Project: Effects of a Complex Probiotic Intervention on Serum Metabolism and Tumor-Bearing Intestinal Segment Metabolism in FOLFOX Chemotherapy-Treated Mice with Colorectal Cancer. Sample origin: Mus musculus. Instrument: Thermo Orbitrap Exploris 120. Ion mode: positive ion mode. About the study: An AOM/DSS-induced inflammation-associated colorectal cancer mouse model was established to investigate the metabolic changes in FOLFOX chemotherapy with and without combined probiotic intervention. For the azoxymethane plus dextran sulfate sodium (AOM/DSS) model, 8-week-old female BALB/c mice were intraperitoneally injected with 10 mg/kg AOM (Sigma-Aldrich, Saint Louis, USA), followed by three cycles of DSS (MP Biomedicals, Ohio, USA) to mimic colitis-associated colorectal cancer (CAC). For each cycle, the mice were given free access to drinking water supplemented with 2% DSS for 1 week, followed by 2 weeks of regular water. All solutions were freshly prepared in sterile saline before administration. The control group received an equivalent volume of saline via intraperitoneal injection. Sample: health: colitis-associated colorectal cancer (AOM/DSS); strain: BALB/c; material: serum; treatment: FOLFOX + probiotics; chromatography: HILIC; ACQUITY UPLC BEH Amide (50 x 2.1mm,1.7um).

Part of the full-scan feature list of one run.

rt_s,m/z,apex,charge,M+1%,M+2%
101,87.407,6.4e5,-,-,-
101,83.957,6.1e5,-,-,-
101,118.032,6.1e5,-,-,-
101,812.626,6.0e5,-,-,-
101,84.292,5.9e5,-,-,-
102,769.561,3.2e6,1,53,-
102,536.407,3.1e6,1,31,-
102,81.178,2.4e6,-,-,-
102,767.543,1.5e6,-,-,-
102,677.563,1.3e6,1,49,-
102,782.567,1.3e6,-,-,-
102,81.513,1.3e6,-,-,-
102,803.663,1.2e6,-,-,-
102,298.114,1.2e6,-,-,-
102,115.087,1.1e6,-,-,-
102,777.494,1.0e6,-,-,-
102,829.675,9.3e5,-,-,-
102,80.842,7.1e5,-,-,-
102,781.549,6.6e5,-,-,-
102,392.279,5.7e5,-,-,-
102,84.405,4.2e5,-,-,-
102,80.953,3.8e5,-,-,-
102,82.847,3.6e5,-,-,-
102,788.615,1.8e6,-,-,-
102,806.571,1.7e6,1,37,-
102,1079.863,1.4e6,2,100,-
102,736.568,1.1e6,-,-,-
102,827.661,9.7e5,-,-,-
102,784.587,8.4e5,-,-,-
103,368.280,2.2e6,-,-,-
103,703.425,2.2e6,-,-,-
103,79.733,1.4e6,-,-,-
103,704.067,1.6e6,-,-,-
103,724.548,1.4e6,-,-,-
103,1076.841,1.0e6,-,-,-
103,699.539,6.6e5,-,-,-
103,79.844,6.4e5,-,-,-
104,302.215,2.8e6,-,-,-
104,714.564,2.5e6,-,-,-
104,371.264,1.4e6,-,-,-
104,744.534,1.4e6,-,-,-
104,704.045,1.2e6,-,-,-
104,722.038,8.5e5,-,-,-
104,175.891,7.9e5,-,-,-
104,734.567,7.6e5,-,-,-
104,526.430,7.0e5,-,-,-
105,1073.834,2.4e6,2,157,-
105,78.510,2.2e6,-,-,-
105,176.019,2.1e6,-,-,-
105,175.896,1.6e6,-,-,-
105,713.558,1.2e6,-,-,-
105,1085.332,8.9e5,-,-,-
105,176.146,8.6e5,-,-,-
105,636.494,8.0e5,-,-,-
105,762.591,7.3e5,-,-,-
105,155.174,6.9e5,-,-,-
105,369.283,4.2e5,-,-,-
105,739.511,2.0e6,1,64,-
105,182.048,1.6e6,-,-,-
105,80.618,1.4e6,-,-,-
105,80.729,6.0e5,-,-,-
105,383.789,5.6e5,-,-,-
106,76.730,2.7e6,-,-,-
106,687.542,1.7e6,-,-,-
106,801.541,1.2e6,-,-,-
106,301.202,1.1e6,-,-,-
106,622.479,1.0e6,-,-,-
106,371.766,8.1e5,-,-,-
106,76.841,5.5e5,-,-,-
107,174.102,1.2e6,-,-,-
107,391.777,7.5e5,-,-,-
107,279.159,6.0e5,-,-,-
107,539.390,2.5e6,-,-,-
107,75.061,2.1e6,-,-,-
107,606.296,1.8e6,1,30,-
107,711.544,1.8e6,1,55,-
107,1111.672,1.3e6,1,87,-
107,727.515,1.2e6,-,-,-
107,634.481,9.6e5,-,-,-
107,75.172,7.8e5,-,-,-
107,151.032,6.8e5,-,-,-
108,344.279,2.2e6,1,25,-
108,673.527,1.7e6,1,50,-
108,247.108,1.4e6,-,-,-
108,632.947,1.1e6,2,64,-
108,697.523,8.2e5,-,-,-
108,114.066,7.7e5,-,-,-
108,283.172,5.5e5,-,-,-
109,831.694,3.3e6,1,61,-
109,566.322,2.5e6,-,-,-
109,1131.825,1.6e6,1,57,-
109,116.415,1.5e6,-,-,-
109,661.528,1.3e6,1,40,-
109,342.264,1.0e6,-,-,-
109,1129.811,9.1e5,1,64,-
109,116.527,7.5e5,-,-,-
109,630.447,7.1e5,-,-,-
109,118.032,5.7e5,-,-,-
109,219.076,5.6e5,-,-,-
109,807.571,5.4e5,-,-,-
109,817.678,5.2e5,-,-,-
109,175.086,4.9e5,-,-,-
109,783.571,4.2e5,-,-,-
109,142.035,4.2e5,-,-,-
109,128.082,4.0e5,-,-,-
109,159.076,3.9e5,-,-,-
109,264.108,3.5e5,-,-,-
109,520.380,2.3e6,-,-,-
109,1003.710,2.3e6,1,63,-
109,1103.798,1.5e6,1,58,-
109,989.695,1.3e6,-,-,-
109,158.012,1.2e6,-,-,-
109,504.345,1.2e6,-,-,-
109,604.432,9.2e5,-,-,-
109,83.060,7.2e5,-,-,-
109,70.065,7.0e5,-,-,-
109,1055.700,5.3e5,-,-,-
109,116.303,4.6e5,-,-,-
109,328.248,4.5e5,-,-,-
109,828.667,4.2e5,-,-,-
109,122.081,4.2e5,-,-,-
109,199.999,3.9e5,-,-,-
109,140.118,2.5e5,-,-,-
110,829.678,3.0e6,1,51,-
110,999.677,1.3e6,-,-,-
110,1101.782,1.2e6,-,-,-
110,592.434,1.2e6,-,-,-
110,115.967,1.0e6,-,-,-
110,1001.694,9.8e5,-,-,-
110,199.001,9.8e5,-,-,-
110,647.511,7.8e5,-,-,-
110,987.677,7.6e5,-,-,-
110,622.339,6.4e5,-,-,-
110,548.311,5.5e5,-,-,-
110,122.071,4.6e5,-,-,-
110,130.061,4.5e5,-,-,-
110,100.039,4.3e5,-,-,-
110,84.081,4.2e5,-,-,-
110,274.274,4.0e5,-,-,-
110,220.108,3.8e5,-,-,-
110,114.091,3.3e5,-,-,-
110,130.050,2.7e5,-,-,-
111,975.678,2.6e6,1,61,-
111,1029.687,2.0e6,1,50,-
111,181.028,1.7e6,-,-,-
111,600.400,1.4e6,1,39,-
111,1099.766,1.1e6,1,57,-
111,532.336,9.8e5,-,-,-
111,165.051,9.4e5,-,-,-
111,113.077,8.9e5,-,-,-
111,985.659,8.8e5,-,-,-
111,803.663,8.5e5,1,52,-
111,602.415,7.9e5,-,-,-
111,1027.667,7.7e5,-,-,-
111,749.444,7.4e5,-,-,-
111,1198.907,6.6e5,-,-,-
111,1057.654,5.9e5,-,-,-
111,590.353,5.7e5,-,-,-
111,618.308,4.5e5,-,-,-
111,1013.653,3.0e6,1,75,-
111,140.002,2.8e6,-,-,-
111,961.660,2.8e6,1,53,-
111,566.417,2.8e6,-,-,-
111,112.853,2.7e6,-,-,-
111,747.430,2.0e6,-,-,-
111,111.055,2.0e6,-,-,-
111,1037.654,1.6e6,1,83,-
111,184.077,1.4e6,-,-,-
111,455.188,1.4e6,-,-,-
111,112.964,1.4e6,-,-,-
111,594.308,1.3e6,-,-,-
111,108.055,1.3e6,-,-,-
111,502.327,1.2e6,-,-,-
111,598.388,9.9e5,-,-,-
111,503.331,7.2e5,-,-,-
111,1045.633,7.2e5,-,-,-
111,130.086,6.6e5,-,-,-
112,592.470,2.9e6,1,45,-
112,497.295,2.5e6,-,-,-
112,110.298,2.3e6,-,-,-
112,1021.628,1.9e6,1,69,-
112,745.586,1.6e6,-,-,-
112,997.624,1.4e6,-,-,-
112,576.400,1.3e6,-,-,-
112,596.372,1.2e6,-,-,-
112,228.098,1.2e6,-,-,-
112,515.313,1.1e6,2,60,-
112,959.647,9.0e5,-,-,-
112,1077.692,7.9e5,-,-,-
112,1051.669,6.9e5,1,100,-
112,116.107,5.2e5,-,-,-
112,1033.658,4.0e5,-,-,-
112,127.098,3.8e5,-,-,-
112,124.337,3.8e5,-,-,-
112,659.515,3.6e5,-,-,-
113,1117.719,2.5e6,-,-,-
113,118.186,2.2e6,-,-,-
113,1119.732,1.6e6,-,-,-
113,1057.718,1.4e6,-,-,-
113,86.096,1.1e6,-,-,-
